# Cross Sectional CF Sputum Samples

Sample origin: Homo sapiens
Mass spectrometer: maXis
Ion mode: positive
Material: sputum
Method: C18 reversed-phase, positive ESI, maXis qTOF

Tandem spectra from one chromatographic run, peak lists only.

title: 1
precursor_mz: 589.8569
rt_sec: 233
mz: [120.0480, 129.0723, 143.1001, 167.0527, 183.0854, 187.0843, 200.1164, 212.0827, 213.0896, 217.1335, 226.1316, 228.1145, 228.1594, 229.0997, 231.1528, 232.1538, 243.1101, 298.1636, 314.2133, 323.1935, 325.1747, 341.2061, 342.2132, 343.2080, 345.2010, 356.2173, 379.2225, 397.2581, 425.2252, 440.2803, 442.2625, 443.2588, 482.2528, 509.2654, 519.7704, 587.3234]
intensity: [23, 22, 13, 19, 23, 21, 53, 37, 16, 14, 13, 59, 17, 20, 19, 13, 14, 14, 19, 18, 43, 100, 25, 24, 14, 13, 13, 16, 18, 36, 49, 19, 15, 13, 15, 14]

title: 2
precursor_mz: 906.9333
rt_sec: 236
mz: [118.0512, 127.0597, 155.0542, 169.1064, 171.0909, 215.1168, 226.1011, 227.1516, 227.8563, 228.1145, 229.0914, 229.1376, 263.1169, 376.1537, 391.1785, 425.2703, 426.2722, 458.2321, 472.2601, 484.1146, 486.2310, 487.2272, 508.2643, 520.3328, 571.3210, 583.2830, 627.3188, 654.3573, 655.3565, 659.3083, 682.3506, 683.3524, 683.4548, 684.3420, 684.6818, 892.4775]
intensity: [6, 7, 6, 23, 7, 7, 7, 7, 6, 7, 6, 15, 10, 7, 7, 33, 10, 11, 8, 7, 36, 8, 7, 6, 7, 8, 7, 12, 8, 8, 100, 41, 7, 9, 7, 9]

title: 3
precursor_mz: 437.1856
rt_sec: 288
mz: [81.0285, 98.9492, 112.0539, 119.0576, 123.9876, 134.9654, 140.1141, 141.1185, 153.0797, 154.9130, 154.9823, 159.0608, 161.0379, 165.1258, 179.0563, 184.0471, 209.0396, 210.1939, 213.0369, 254.1139, 266.2704, 267.2413, 280.9823, 283.2162, 284.8445, 286.0806, 297.2246, 303.1117, 322.8983, 333.0872, 348.9086, 356.9344, 383.1374, 384.1537, 422.3881, 437.1873]
intensity: [13, 18, 15, 14, 12, 10, 9, 11, 12, 11, 42, 10, 11, 9, 11, 10, 15, 10, 14, 8, 15, 9, 9, 9, 9, 9, 22, 8, 9, 9, 15, 10, 14, 8, 12, 100]

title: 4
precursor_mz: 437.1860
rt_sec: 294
mz: [72.0538, 98.9469, 110.0423, 116.9240, 120.9510, 152.1170, 156.0561, 170.0056, 172.0123, 177.9965, 189.0874, 190.0303, 210.9585, 215.0557, 229.2359, 233.1931, 241.1443, 248.9808, 255.0403, 259.0821, 285.0964, 293.1892, 297.6895, 298.2249, 303.1065, 304.1022, 305.9439, 324.0749, 334.1150, 363.1208, 363.2458, 381.1324, 391.1248, 400.6773, 419.2238, 437.1846]
intensity: [3, 4, 3, 3, 4, 5, 4, 3, 6, 3, 3, 4, 3, 3, 3, 3, 4, 4, 4, 3, 3, 3, 5, 3, 31, 6, 4, 4, 3, 4, 3, 3, 4, 3, 3, 100]

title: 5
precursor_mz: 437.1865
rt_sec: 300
mz: [81.0264, 95.0497, 97.0279, 98.9499, 107.0486, 108.0559, 110.0402, 112.9651, 115.0565, 119.0529, 120.0581, 121.0711, 125.0660, 135.0520, 137.1049, 151.1205, 152.9877, 154.9823, 159.0558, 166.8292, 200.9443, 210.2083, 225.1394, 230.0854, 243.2161, 259.0723, 267.1015, 299.2426, 299.2968, 303.1072, 338.9690, 360.4396, 366.2602, 377.1837, 405.1743, 437.1848]
intensity: [4, 3, 3, 4, 3, 3, 7, 3, 3, 5, 7, 3, 3, 5, 3, 3, 4, 4, 4, 3, 3, 3, 3, 3, 3, 3, 3, 22, 3, 10, 3, 4, 3, 3, 3, 100]

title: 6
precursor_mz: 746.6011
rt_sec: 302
mz: [120.0495, 123.9699, 128.0681, 142.9622, 179.0936, 184.0496, 203.0779, 232.9746, 242.1301, 331.1563, 333.3170, 337.0887, 337.1614, 339.2693, 349.1427, 358.1677, 382.0177, 387.2343, 390.1542, 415.2023, 422.3192, 436.7802, 437.1844, 437.2799, 438.1777, 491.4292, 498.9539, 502.3033, 545.2752, 573.3499, 577.5177, 605.5546, 606.5463, 626.1394, 744.5888, 746.6031]
intensity: [8, 7, 9, 7, 7, 100, 8, 8, 7, 9, 14, 9, 11, 7, 8, 9, 8, 8, 9, 11, 8, 9, 48, 9, 20, 7, 8, 7, 8, 9, 8, 9, 9, 10, 14, 74]

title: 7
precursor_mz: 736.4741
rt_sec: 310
mz: [86.0579, 99.0086, 101.0332, 121.0691, 124.9655, 130.0311, 137.0479, 140.0224, 175.0485, 178.0284, 184.0497, 184.8466, 203.0808, 214.1499, 231.1303, 240.1451, 249.1409, 257.2677, 304.1073, 322.2585, 326.1864, 400.9162, 421.8494, 437.1868, 437.2591, 437.2921, 438.1897, 439.1939, 440.1920, 445.2342, 456.1860, 583.0154, 592.2678, 636.8200, 682.3799, 695.2666]
intensity: [3, 3, 3, 3, 2, 2, 4, 2, 3, 2, 38, 2, 3, 2, 3, 2, 3, 2, 2, 5, 2, 3, 2, 100, 2, 4, 35, 8, 2, 2, 2, 2, 2, 2, 3, 2]

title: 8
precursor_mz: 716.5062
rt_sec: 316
mz: [64.0644, 91.0332, 96.8770, 102.0209, 104.0759, 109.0723, 120.1235, 129.0729, 150.0493, 154.9823, 163.1211, 168.0229, 180.8914, 184.0499, 184.0929, 186.0566, 187.1239, 204.1246, 227.0885, 244.0673, 282.2643, 284.2807, 285.2812, 299.1338, 300.3122, 301.1431, 302.2897, 303.1785, 303.2946, 324.2786, 339.2713, 364.1327, 483.2506, 511.7523, 611.3098, 699.2709]
intensity: [8, 9, 9, 9, 8, 8, 10, 10, 8, 10, 8, 8, 9, 84, 10, 8, 9, 8, 8, 9, 16, 42, 28, 8, 8, 8, 100, 8, 38, 8, 9, 8, 14, 8, 8, 8]

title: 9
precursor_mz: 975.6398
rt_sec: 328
mz: [104.0742, 184.0507, 216.9900, 287.7341, 444.2655, 459.4781, 467.2491, 479.3265, 485.2569, 496.3336, 497.3365, 498.3414, 499.3459, 502.2855, 503.2936, 518.3156, 519.3150, 520.3074, 524.2656, 544.3363, 545.3359]
intensity: [9, 5, 2, 2, 2, 2, 2, 3, 3, 100, 37, 6, 2, 3, 2, 10, 2, 3, 4, 4, 2]

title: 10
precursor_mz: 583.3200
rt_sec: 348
mz: [81.0286, 83.0443, 98.9499, 99.0818, 104.0760, 123.0899, 127.1226, 137.1061, 138.1068, 154.9839, 155.9876, 156.0089, 172.0677, 172.9991, 183.0452, 184.0541, 186.0487, 213.1967, 228.9140, 244.1111, 267.2545, 284.2793, 299.0335, 317.0533, 329.7182, 339.2073, 340.8826, 341.2963, 342.2963, 367.2695, 397.3557, 421.2473, 457.2652, 526.2830, 527.3034, 565.2978]
intensity: [9, 10, 44, 9, 10, 13, 9, 10, 13, 100, 16, 10, 9, 9, 9, 23, 8, 9, 10, 9, 14, 11, 9, 24, 10, 8, 8, 62, 25, 10, 9, 8, 10, 13, 9, 8]

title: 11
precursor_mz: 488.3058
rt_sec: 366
mz: [98.9491, 123.0750, 147.9380, 154.9850, 176.9669, 181.0414, 184.0554, 193.1002, 194.1931, 194.9833, 198.0251, 199.1112, 226.2323, 242.2231, 244.1671, 244.2416, 289.1761, 294.3055, 316.0726, 320.3187, 320.3685, 321.3224, 338.3309, 370.4004, 409.1863, 418.3049, 427.3304, 428.2843, 444.2575, 445.2588, 446.2620, 447.2697, 452.2587, 473.4061, 474.3286, 486.2870]
intensity: [4, 5, 4, 7, 11, 4, 5, 5, 4, 13, 7, 6, 8, 6, 5, 5, 7, 5, 6, 100, 5, 6, 26, 5, 5, 5, 4, 6, 5, 34, 16, 7, 5, 4, 4, 5]

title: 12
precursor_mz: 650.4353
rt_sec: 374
mz: [91.9635, 104.0710, 109.0682, 131.0442, 139.0827, 140.0364, 184.0502, 185.0539, 193.0889, 193.1303, 197.0849, 230.1759, 235.1004, 239.1046, 248.1436, 262.2371, 284.2743, 311.2801, 337.0899, 338.1349, 347.1802, 348.1978, 353.2593, 461.3590, 462.3587, 466.5186, 467.5282, 480.3295, 507.3726, 512.4046, 553.2697, 605.4136, 631.4329, 633.5327, 647.3369, 650.4417]
intensity: [3, 3, 4, 3, 3, 3, 100, 10, 3, 3, 5, 3, 3, 4, 3, 3, 3, 3, 5, 3, 3, 3, 3, 6, 3, 3, 3, 3, 3, 3, 3, 3, 3, 3, 2, 11]
